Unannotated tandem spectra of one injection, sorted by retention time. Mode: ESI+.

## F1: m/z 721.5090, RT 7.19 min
Tall [over 25%]	721.500
Short [up to 5%]	107.077 141.170 227.145 233.074 289.178 365.097 381.252 437.202 464.065 607.357 613.294 655.236 705.419

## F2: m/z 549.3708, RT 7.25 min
Tall [over 25%]	337.103 549.379
Medium [5 to 25%]	123.043 133.969 233.069 287.093 337.064 338.064 339.718 423.192 546.404 547.344 547.384 547.418

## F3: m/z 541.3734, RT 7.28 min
Tall [over 25%]	133.089 177.109 197.077 201.115 241.156 255.194 299.255 327.199 327.252 373.301 523.416 524.420
Medium [5 to 25%]	89.062 256.183

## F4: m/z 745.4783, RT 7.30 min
Tall [over 25%]	201.110 255.198 327.258 329.162 401.215 402.226 473.313 529.263 601.320 673.418
Medium [5 to 25%]	129.053 183.099 202.122 674.430

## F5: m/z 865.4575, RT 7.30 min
Tall [over 25%]	865.453
Medium [5 to 25%]	110.068 122.104 123.093 175.112 192.065 278.216 317.124 323.130 407.142 415.951 446.244 862.572 863.565

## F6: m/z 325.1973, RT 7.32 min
Tall [over 25%]	97.103 105.040 149.128 161.093 161.130 187.111 205.221 225.233 226.238 239.202 245.227 307.293 309.253 323.196

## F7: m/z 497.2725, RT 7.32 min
Tall [over 25%]	441.205 495.263 497.269
Medium [5 to 25%]	111.116 145.083 153.091 177.111 434.235 479.339 479.406 480.403 495.127 495.206 495.356

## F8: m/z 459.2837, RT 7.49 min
Tall [over 25%]	145.125 175.006 253.065 319.085 319.135 457.354 459.277
Medium [5 to 25%]	89.064 145.098 223.113 254.069 320.135 329.151 443.354

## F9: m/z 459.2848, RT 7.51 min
Tall [over 25%]	145.124 175.017 319.130 459.286
Medium [5 to 25%]	135.117 178.994 261.217 263.069 319.076 320.132 439.320 443.374 457.326 457.359

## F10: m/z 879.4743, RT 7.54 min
Tall [over 25%]	877.583 879.467
Medium [5 to 25%]	385.116 875.556 877.482
Short [up to 5%]	295.110 304.063 309.196 481.274 482.266 491.265 576.340 793.360 877.692

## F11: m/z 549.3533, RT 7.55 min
Tall [over 25%]	409.193 549.350
Medium [5 to 25%]	185.114 265.079
Short [up to 5%]	146.982 186.110 233.140 247.065 266.084 321.147 337.099 405.236 410.195 461.295

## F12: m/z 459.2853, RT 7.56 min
Tall [over 25%]	145.125 175.011 199.023 243.139 319.130 415.288 441.363 443.312 443.347 457.344 459.289
Medium [5 to 25%]	201.167 415.330 416.299

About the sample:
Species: Homo sapiens
Instrument: maXis
Method: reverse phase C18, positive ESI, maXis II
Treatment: decomposition of donor body outdoors
Extract: 80% methanol
Material: skin swab
Clinical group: deceased
Dataset: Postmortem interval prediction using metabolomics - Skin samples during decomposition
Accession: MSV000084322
